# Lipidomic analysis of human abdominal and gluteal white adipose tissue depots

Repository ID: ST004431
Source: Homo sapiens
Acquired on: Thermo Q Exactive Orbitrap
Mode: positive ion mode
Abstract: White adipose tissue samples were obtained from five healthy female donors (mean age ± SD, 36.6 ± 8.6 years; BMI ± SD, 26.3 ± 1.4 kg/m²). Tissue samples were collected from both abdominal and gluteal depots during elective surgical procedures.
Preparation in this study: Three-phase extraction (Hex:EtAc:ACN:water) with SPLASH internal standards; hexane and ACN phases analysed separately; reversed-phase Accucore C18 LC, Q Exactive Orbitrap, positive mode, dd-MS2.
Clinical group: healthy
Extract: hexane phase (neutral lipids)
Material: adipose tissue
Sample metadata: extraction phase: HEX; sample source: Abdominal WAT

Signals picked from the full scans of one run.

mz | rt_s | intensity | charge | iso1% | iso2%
284.331 | 1336 | 2.6e5 | - | - | -
354.285 | 1336 | 2.3e5 | - | - | -
937.742 | 1338 | 9.9e5 | - | - | -
841.731 | 1338 | 7.9e5 | - | - | -
874.824 | 1338 | 7.7e5 | 1 | 75 | -
464.359 | 1338 | 6.0e5 | - | - | -
371.316 | 1338 | 4.2e5 | - | - | -
394.353 | 1338 | 3.3e5 | - | - | -
396.367 | 1338 | 3.3e5 | - | - | -
259.154 | 1338 | 2.9e5 | - | - | -
380.337 | 1338 | 2.8e5 | - | - | -
309.227 | 1338 | 2.8e5 | - | - | -
350.327 | 1338 | 2.8e5 | - | - | -
593.544 | 1338 | 2.6e5 | - | - | -
885.729 | 1341 | 1.5e6 | 1 | 55 | -
1002.902 | 1341 | 4.8e5 | - | - | -
474.307 | 1341 | 3.7e5 | - | - | -
664.458 | 1341 | 3.5e5 | - | - | -
597.439 | 1341 | 2.0e5 | - | - | -
820.777 | 1344 | 1.5e6 | 1 | 54 | -
563.504 | 1344 | 9.2e5 | 1 | 35 | -
794.723 | 1344 | 5.7e5 | - | - | -
993.764 | 1344 | 5.4e5 | - | - | -
544.458 | 1344 | 3.3e5 | - | - | -
765.733 | 1346 | 9.8e5 | - | - | -
970.882 | 1346 | 8.9e5 | 1 | 98 | 65
329.005 | 1346 | 3.1e5 | - | - | -
423.200 | 1346 | 2.8e5 | - | - | -
618.350 | 1346 | 2.7e5 | - | - | -
821.743 | 1349 | 7.3e5 | - | - | -
452.395 | 1349 | 2.9e5 | - | - | -
369.125 | 1349 | 2.4e5 | - | - | -
327.382 | 1351 | 3.1e5 | - | - | -
269.211 | 1351 | 2.4e5 | - | - | -
368.425 | 1354 | 3.2e5 | - | - | -
976.886 | 1359 | 8.5e5 | - | - | -
823.798 | 1365 | 7.2e5 | - | - | -
879.655 | 1370 | 1.6e6 | - | - | -
640.464 | 1370 | 3.8e5 | - | - | -
614.485 | 1370 | 3.1e5 | - | - | -
517.430 | 1372 | 3.5e5 | - | - | -
601.519 | 1372 | 2.9e5 | - | - | -
950.873 | 1375 | 6.3e5 | - | - | -
496.422 | 1375 | 3.4e5 | - | - | -
839.749 | 1378 | 7.2e5 | - | - | -
664.458 | 1378 | 4.6e5 | - | - | -
284.332 | 1378 | 3.2e5 | - | - | -
589.555 | 1380 | 1.3e6 | - | - | -
796.775 | 1380 | 1.1e6 | 1 | 68 | -
954.849 | 1380 | 8.7e5 | 1 | 94 | -
978.776 | 1380 | 8.1e5 | - | - | -
821.743 | 1380 | 6.7e5 | - | - | -
575.504 | 1380 | 6.3e5 | 1 | 40 | -
941.728 | 1380 | 4.6e5 | - | - | -
845.800 | 1383 | 1.6e6 | 1 | 65 | -
1019.744 | 1383 | 5.0e5 | - | - | -
259.154 | 1383 | 3.4e5 | - | - | -
608.571 | 1383 | 2.7e5 | - | - | -
853.915 | 1386 | 1.0e6 | - | - | -
1008.894 | 1386 | 7.3e5 | - | - | -
1126.995 | 1386 | 4.7e5 | - | - | -
896.777 | 1388 | 9.1e5 | - | - | -
993.732 | 1388 | 5.2e5 | - | - | -
924.854 | 1388 | 4.8e5 | - | - | -
523.473 | 1388 | 3.4e5 | - | - | -
464.359 | 1388 | 3.0e5 | - | - | -
684.490 | 1388 | 2.9e5 | - | - | -
613.560 | 1388 | 2.2e5 | - | - | -
808.740 | 1388 | 2.2e5 | - | - | -
918.753 | 1391 | 9.0e5 | - | - | -
895.771 | 1391 | 8.1e5 | - | - | -
1153.011 | 1391 | 5.0e5 | 1 | 98 | -
991.791 | 1391 | 4.9e5 | - | - | -
646.381 | 1391 | 4.6e5 | - | - | -
942.735 | 1391 | 4.5e5 | - | - | -
915.716 | 1391 | 4.3e5 | - | - | -
871.814 | 1391 | 4.2e5 | 1 | 53 | -
980.863 | 1394 | 8.1e5 | 1 | 45 | -
813.734 | 1394 | 5.4e5 | - | - | -
940.779 | 1394 | 4.5e5 | - | - | -
610.542 | 1394 | 4.0e5 | - | - | -
900.839 | 1394 | 3.9e5 | - | - | -
531.409 | 1394 | 1.8e5 | - | - | -
794.724 | 1396 | 6.9e5 | 1 | 59 | -
949.820 | 1396 | 6.8e5 | 1 | 80 | -
909.749 | 1396 | 5.9e5 | 1 | 60 | -
1100.977 | 1396 | 5.1e5 | - | - | -
1031.822 | 1396 | 4.8e5 | 1 | 87 | -
887.747 | 1396 | 4.6e5 | 1 | 71 | -
313.274 | 1396 | 4.5e5 | - | - | -
396.367 | 1396 | 3.4e5 | - | - | -
809.745 | 1396 | 2.2e5 | - | - | -
361.222 | 1399 | 1.6e6 | - | - | -
822.792 | 1399 | 9.4e5 | - | - | -
549.488 | 1399 | 6.6e5 | 1 | 20 | -
565.520 | 1399 | 5.8e5 | 1 | 52 | -
1009.898 | 1399 | 5.3e5 | - | - | -
939.770 | 1399 | 4.6e5 | - | - | -
980.812 | 1399 | 4.3e5 | - | - | -
780.781 | 1399 | 3.3e5 | - | - | -
961.818 | 1399 | 3.0e5 | - | - | -
611.185 | 1399 | 2.4e5 | - | - | -
659.598 | 1399 | 2.2e5 | 1 | 65 | -
295.227 | 1399 | 2.1e5 | - | - | -
357.147 | 1399 | 2.1e5 | - | - | -
273.262 | 1399 | 1.3e5 | - | - | -
989.850 | 1401 | 1.6e6 | 1 | 68 | 24
1010.911 | 1401 | 1.3e6 | 1 | 61 | -
965.776 | 1401 | 1.3e6 | 1 | 68 | -
591.535 | 1401 | 9.3e5 | 1 | 55 | -
593.550 | 1401 | 6.8e5 | 1 | 52 | -
619.567 | 1401 | 5.8e5 | - | - | -
768.708 | 1401 | 2.9e5 | - | - | -
618.349 | 1401 | 2.9e5 | - | - | -
908.776 | 1401 | 2.9e5 | - | - | -
563.505 | 1401 | 2.5e5 | - | - | -
343.296 | 1401 | 2.2e5 | - | - | -
372.319 | 1401 | 2.2e5 | - | - | -
429.373 | 1401 | 1.8e5 | - | - | -
869.755 | 1404 | 1.5e6 | 1 | 66 | -
796.739 | 1404 | 7.7e5 | 1 | 66 | -
383.204 | 1404 | 4.6e5 | - | - | -
413.267 | 1404 | 3.8e5 | 1 | 35 | -
926.814 | 1404 | 3.8e5 | - | - | -
982.766 | 1404 | 3.6e5 | - | - | -
498.902 | 1404 | 3.3e5 | - | - | -
403.233 | 1404 | 3.1e5 | - | - | -
1013.924 | 1404 | 2.8e5 | - | - | -
844.739 | 1404 | 2.4e5 | - | - | -
548.505 | 1404 | 2.3e5 | - | - | -
352.897 | 1404 | 2.2e5 | - | - | -
251.000 | 1404 | 2.0e5 | - | - | -
489.398 | 1404 | 2.0e5 | - | - | -
344.228 | 1404 | 1.4e5 | - | - | -
298.347 | 1404 | 1.3e5 | - | - | -
313.097 | 1404 | 1.2e5 | - | - | -
881.757 | 1407 | 1.1e6 | 1 | 51 | -
354.285 | 1407 | 2.7e5 | - | - | -
294.939 | 1407 | 2.5e5 | - | - | -
270.978 | 1407 | 1.3e5 | - | - | -
273.185 | 1407 | 1.3e5 | - | - | -
565.556 | 1409 | 1.4e6 | 1 | 52 | -
362.226 | 1409 | 3.8e5 | - | - | -
758.223 | 1409 | 3.2e5 | - | - | -
631.567 | 1412 | 1.1e6 | 1 | 46 | -
378.249 | 1412 | 4.9e5 | - | - | -
539.531 | 1412 | 3.5e5 | - | - | -
831.721 | 1412 | 3.0e5 | - | - | -
1038.980 | 1412 | 2.9e5 | - | - | -
577.556 | 1412 | 2.5e5 | - | - | -
889.805 | 1412 | 2.4e5 | - | - | -
268.212 | 1412 | 1.7e5 | - | - | -
251.186 | 1415 | 1.0e6 | - | - | -
995.783 | 1415 | 9.8e5 | - | - | -
1004.916 | 1415 | 6.7e5 | 1 | 72 | -
997.783 | 1415 | 5.6e5 | - | - | -
933.046 | 1415 | 4.7e5 | - | - | -
766.692 | 1415 | 2.5e5 | - | - | -
545.461 | 1415 | 2.5e5 | - | - | -
772.543 | 1415 | 1.8e5 | - | - | -
553.414 | 1415 | 1.6e5 | - | - | -
1073.790 | 1417 | 9.4e5 | 1 | 56 | 40
1022.791 | 1417 | 5.6e5 | 1 | 74 | -
933.715 | 1417 | 5.3e5 | - | - | -
1141.789 | 1417 | 5.3e5 | 1 | 91 | -
1181.044 | 1417 | 5.1e5 | 1 | 72 | -
836.771 | 1417 | 3.6e5 | - | - | -
887.746 | 1417 | 3.6e5 | - | - | -
639.575 | 1417 | 2.6e5 | - | - | -
1077.979 | 1417 | 2.5e5 | - | - | -
453.326 | 1417 | 2.4e5 | - | - | -
772.277 | 1417 | 1.9e5 | - | - | -
681.484 | 1417 | 1.6e5 | - | - | -
442.370 | 1417 | 1.4e5 | - | - | -
281.248 | 1417 | 1.3e5 | - | - | -
418.244 | 1420 | 1.6e6 | - | - | -
603.535 | 1420 | 1.6e6 | 1 | 40 | -
846.756 | 1420 | 1.2e6 | 1 | 58 | -
1129.012 | 1420 | 9.0e5 | 1 | 88 | -
482.406 | 1420 | 5.8e5 | - | - | -
988.916 | 1420 | 5.3e5 | - | - | -
862.787 | 1420 | 4.9e5 | - | - | -
818.724 | 1420 | 2.9e5 | - | - | -
989.936 | 1420 | 2.5e5 | - | - | -
839.786 | 1420 | 2.3e5 | - | - | -
251.201 | 1420 | 2.0e5 | - | - | -
838.780 | 1420 | 1.5e5 | - | - | -
893.795 | 1422 | 1.6e6 | 1 | 47 | -
1102.996 | 1422 | 7.6e5 | 1 | 77 | -
612.557 | 1422 | 5.4e5 | - | - | -
551.540 | 1422 | 3.1e5 | - | - | -
350.327 | 1422 | 2.4e5 | - | - | -
903.859 | 1422 | 1.9e5 | - | - | -
401.217 | 1422 | 1.4e5 | - | - | -
343.132 | 1422 | 1.3e5 | - | - | -
293.211 | 1422 | 1.1e5 | - | - | -
998.911 | 1425 | 1.3e6 | 1 | 70 | -
942.883 | 1425 | 1.1e6 | 1 | 71 | -
1155.028 | 1425 | 1.0e6 | - | - | -
966.887 | 1425 | 4.5e5 | 1 | 58 | -
